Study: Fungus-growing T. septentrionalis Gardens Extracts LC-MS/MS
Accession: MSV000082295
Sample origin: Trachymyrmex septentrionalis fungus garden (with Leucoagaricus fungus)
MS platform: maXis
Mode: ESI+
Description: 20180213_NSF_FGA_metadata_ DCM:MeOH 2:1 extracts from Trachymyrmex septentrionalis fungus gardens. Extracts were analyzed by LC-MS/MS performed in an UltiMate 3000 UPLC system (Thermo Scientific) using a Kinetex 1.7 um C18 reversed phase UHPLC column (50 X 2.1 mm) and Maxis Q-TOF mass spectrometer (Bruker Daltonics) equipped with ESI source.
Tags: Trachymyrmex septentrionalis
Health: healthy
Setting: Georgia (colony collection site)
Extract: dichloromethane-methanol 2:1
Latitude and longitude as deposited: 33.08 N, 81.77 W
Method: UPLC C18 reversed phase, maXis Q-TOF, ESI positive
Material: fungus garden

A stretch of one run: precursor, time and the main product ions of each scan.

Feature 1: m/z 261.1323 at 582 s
261.130 1000
184.102 308
167.071 204
102.035 131
183.089 126
203.058 126
160.990 114
204.117 89
157.987 78
210.880 49

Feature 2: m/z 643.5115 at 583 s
177.088 1000
193.121 658
337.232 539
497.380 221
178.091 119
194.123 78
338.233 77
498.379 62
353.267 61
179.105 53

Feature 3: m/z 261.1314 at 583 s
261.130 1000
184.098 400
166.064 163
190.870 141
161.097 133
259.111 108
183.093 103
146.110 66

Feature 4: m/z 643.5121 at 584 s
177.087 1000
337.234 468
193.122 407
497.385 194
338.234 176
194.119 70
498.382 60
641.939 59
107.048 58
224.985 44

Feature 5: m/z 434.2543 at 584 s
167.993 1000
434.252 701
166.983 163
214.991 116
95.089 110
168.997 83
168.040 72
216.784 69
233.972 67
198.989 66

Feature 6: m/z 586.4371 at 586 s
474.312 1000
475.316 466
530.381 436
418.250 341
531.374 222
558.024 170
419.250 136
362.187 134
418.288 79
530.312 60

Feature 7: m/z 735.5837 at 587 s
391.258 1000
735.592 450
409.268 291
521.395 257
651.542 219
279.135 193
392.264 171
280.143 132
623.466 131
599.506 128

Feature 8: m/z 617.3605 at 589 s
219.175 1000
351.129 442
333.114 181
477.263 169
540.005 163
220.184 156
455.992 130
475.987 125
335.093 117
114.095 92

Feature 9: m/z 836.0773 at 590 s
836.075 1000
206.142 57
236.032 56
157.119 53
215.165 52
833.133 37
348.147 32
99.083 29
409.256 27
542.225 27

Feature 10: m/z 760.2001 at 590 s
355.068 1000
757.026 894
223.062 715
299.064 521
757.529 473
621.489 436
281.051 396
164.009 352
599.506 350
356.071 322

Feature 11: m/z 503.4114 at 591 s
149.023 1000
251.047 397
377.175 202
457.277 197
501.384 144
137.010 140
231.214 125
172.023 121
173.006 98
396.421 96

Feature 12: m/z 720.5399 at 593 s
720.540 1000
608.413 576
496.292 538
278.137 266
609.416 239
436.270 156
324.146 156
452.305 143
384.170 107
566.407 73

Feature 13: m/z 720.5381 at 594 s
720.538 1000
608.417 472
496.290 344
609.418 225
324.148 206
548.396 188
278.144 130
280.153 115
234.151 96
564.409 82

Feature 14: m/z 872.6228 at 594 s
872.623 1000
870.616 119
362.161 82
812.601 67
811.575 47
350.250 43
151.074 33
870.554 32
295.117 31
700.475 31

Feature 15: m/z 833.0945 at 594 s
157.123 1000
575.487 558
206.141 530
833.090 494
158.127 430
831.565 379
265.204 376
600.521 354
576.513 348
299.259 312

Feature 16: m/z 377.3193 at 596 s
375.291 1000
374.285 352
252.186 317
183.120 210
157.103 189
185.129 97
237.162 90
125.134 89
199.144 87
143.083 82

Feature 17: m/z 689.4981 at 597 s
689.500 1000
577.363 260
465.250 169
578.369 110
253.109 57
579.384 50
105.056 47
239.059 46
227.182 43
577.559 42

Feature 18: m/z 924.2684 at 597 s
355.070 1000
371.100 382
356.071 327
429.088 278
299.062 265
359.027 237
281.051 189
223.064 174
341.016 164
357.067 157

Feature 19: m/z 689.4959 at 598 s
689.493 1000
577.368 286
465.248 132
466.246 72
579.370 49
465.917 46
277.946 43
172.145 42
403.253 37
434.276 36

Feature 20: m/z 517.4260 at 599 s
149.027 1000
515.365 213
287.170 145
239.095 140
300.993 125
386.390 122
339.139 121
131.084 116
269.187 110
208.202 106

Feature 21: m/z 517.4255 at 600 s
149.024 1000
121.010 108
515.343 102
183.122 86
199.081 86
266.027 84
377.183 80
187.142 77
167.047 76
213.162 73

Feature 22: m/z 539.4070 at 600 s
539.404 1000
208.204 253
282.284 121
536.608 120
180.175 114
371.224 100
492.419 95
537.455 93
299.302 81
189.017 80

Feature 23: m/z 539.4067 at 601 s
539.406 1000
371.219 257
175.018 219
357.198 161
536.461 139
537.385 135
186.984 134
282.281 113
193.020 111
313.269 110

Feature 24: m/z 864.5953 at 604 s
864.592 1000
117.095 55
177.119 35
157.119 34
215.166 30
273.210 30
862.126 28
206.137 27
247.008 27
185.135 26

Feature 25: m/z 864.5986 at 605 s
864.593 1000
157.123 88
862.609 48
215.166 40
216.170 37
862.099 36
99.090 29
177.115 28
273.209 28
233.179 28

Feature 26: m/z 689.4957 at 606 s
689.496 1000
577.370 359
578.372 188
579.380 85
466.258 67
465.241 62
542.473 53
354.081 44
367.205 44
447.228 42

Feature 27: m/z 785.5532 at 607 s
575.502 1000
576.507 192
184.072 110
785.544 96

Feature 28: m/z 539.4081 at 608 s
539.406 1000
175.015 248
280.266 114
282.280 114
401.276 105
357.208 94
225.059 73
163.964 59
176.024 58
537.451 57

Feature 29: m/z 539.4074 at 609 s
539.409 1000
282.286 367
175.014 335
401.276 326
298.347 151
316.100 125
125.083 111
358.200 108
536.623 102
261.121 99

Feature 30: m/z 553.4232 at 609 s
553.423 1000
550.627 978
551.638 677
371.221 288
282.287 209
511.388 172
296.248 144
372.220 122
471.974 101
115.962 96

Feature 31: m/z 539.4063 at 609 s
539.400 1000
175.015 668
261.128 208
282.279 199
357.205 199
537.463 158
283.283 122
536.595 107
147.123 104
253.232 100

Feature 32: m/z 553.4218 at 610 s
550.621 1000
553.427 503
551.629 446
298.345 117
551.399 116
148.120 101
221.015 96
172.003 84
189.012 84
537.489 81

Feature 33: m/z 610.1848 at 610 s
355.073 1000
239.093 431
281.052 425
356.072 400
221.085 385
267.000 385
285.008 372
299.065 282
400.985 231
167.053 164

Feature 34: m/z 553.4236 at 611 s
550.630 1000
553.421 756
551.624 360
189.021 157
371.220 137
551.474 135
372.207 133
159.125 128
112.093 108
505.462 100

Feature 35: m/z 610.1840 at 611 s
355.071 1000
239.095 528
356.070 454
285.010 392
266.998 385
299.062 306
281.050 284
149.044 253
221.082 250
400.987 234

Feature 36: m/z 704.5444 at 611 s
322.162 1000
286.145 965
304.154 774
462.286 663
434.288 611
704.538 535
350.160 509
245.114 501
190.124 476
323.165 241

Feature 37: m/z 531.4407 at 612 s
149.024 1000
487.388 112
489.420 103
405.788 98
297.277 95
257.026 88
115.961 86
193.049 81
150.023 79
271.793 79

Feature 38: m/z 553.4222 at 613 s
553.421 1000
550.625 409
551.634 281
371.218 156
189.017 69
357.205 63
551.395 52
131.034 45
372.217 43
190.022 37

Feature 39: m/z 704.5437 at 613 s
462.285 1000
322.163 951
350.158 945
286.142 826
304.158 737
704.538 693
190.122 680
434.289 627
351.160 375
480.298 322

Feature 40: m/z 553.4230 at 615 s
553.423 1000
550.628 441
551.634 272
371.220 126
513.298 35
186.035 34
125.135 32
551.478 32
203.181 31
117.969 30

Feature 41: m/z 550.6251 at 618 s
117.941 1000
371.215 950
547.502 880
174.995 860
124.084 850
278.240 800
229.021 730
548.303 680
547.319 640
194.188 610

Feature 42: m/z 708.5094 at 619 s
551.329 1000
607.387 889
495.264 784
663.448 761
552.335 366
496.272 354
608.396 310
664.462 289
439.199 222
440.209 169

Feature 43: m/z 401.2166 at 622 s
352.679 1000
353.676 491
353.180 249
264.116 160
331.819 143
274.093 113
248.089 110
271.109 107
278.060 104
189.164 92

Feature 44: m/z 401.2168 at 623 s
352.676 1000
353.178 383
353.671 281
345.135 191
271.097 150
346.663 142
384.881 131
117.952 116
260.880 116
341.001 115

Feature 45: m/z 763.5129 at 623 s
101.072 1000
164.009 337
621.489 265
763.524 237
120.967 191
720.481 131
719.458 129
600.513 112
599.518 106
263.237 93

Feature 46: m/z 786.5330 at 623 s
124.087 1000
575.501 564
551.333 267
123.091 162
576.504 160
607.385 160
495.269 142
125.086 135
184.072 127
608.395 94

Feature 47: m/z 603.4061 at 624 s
603.403 1000
325.166 88
419.237 75
600.323 75
371.240 57
306.090 56
372.252 51
355.190 51
281.105 47
197.014 46

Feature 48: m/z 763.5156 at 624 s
101.070 1000
164.009 759
599.501 350
621.490 241
120.966 226
622.482 142
720.488 127
719.465 126
102.076 107
601.519 93

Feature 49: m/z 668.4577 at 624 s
668.449 1000
609.391 203
622.053 156
552.341 140
331.209 131
467.293 128
665.471 122
554.377 119
380.246 112
625.525 102

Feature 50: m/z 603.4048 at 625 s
603.402 1000
325.275 102
561.395 101
469.367 82
601.477 79
198.012 70
339.296 69
541.995 61
145.016 60
237.230 59

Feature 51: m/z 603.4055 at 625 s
603.408 1000
515.832 159
601.517 152
211.989 134
177.117 121
209.084 118
299.307 117
573.409 117
241.046 116
261.044 115

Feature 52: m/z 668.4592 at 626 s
668.462 1000
496.830 204
176.134 154
603.504 152
609.408 145
505.330 137
371.199 129
389.265 116
511.298 114
311.300 111

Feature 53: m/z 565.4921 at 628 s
562.529 1000
282.275 479
565.495 275
537.530 181
563.389 181
203.047 160
561.516 160
267.272 148
381.214 146
245.016 132

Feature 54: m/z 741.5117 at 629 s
741.507 1000
599.503 337
600.510 95
463.282 90
447.293 54
263.231 49
429.294 48
600.448 45
599.439 45
135.115 42

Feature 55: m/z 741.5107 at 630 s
741.511 1000
599.500 543
600.504 139
687.469 109
263.238 96
687.157 68
142.946 65
463.292 62
559.510 60
278.211 59

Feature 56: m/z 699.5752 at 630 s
699.576 1000
662.136 38
559.522 37
629.516 34
400.289 31
680.672 29
195.000 27
697.443 26
395.432 25
462.244 23

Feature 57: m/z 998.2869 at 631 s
355.070 1000
371.101 383
359.027 328
429.092 288
299.064 222
356.066 174
357.066 154
430.088 143
341.018 143
285.010 143

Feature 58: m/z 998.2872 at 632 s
355.071 1000
429.090 478
371.100 335
356.073 315
359.026 238
341.020 235
281.051 186
299.059 172
285.007 150
445.119 133

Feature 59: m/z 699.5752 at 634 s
699.568 1000
696.465 237
300.288 109
101.058 101
680.812 90
697.765 83
599.497 71
696.537 71
117.952 67
560.469 64

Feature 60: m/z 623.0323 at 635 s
540.005 1000
623.031 830
477.990 299
475.996 273
558.023 228
541.006 202
415.975 193
455.987 192
393.972 168
413.977 144
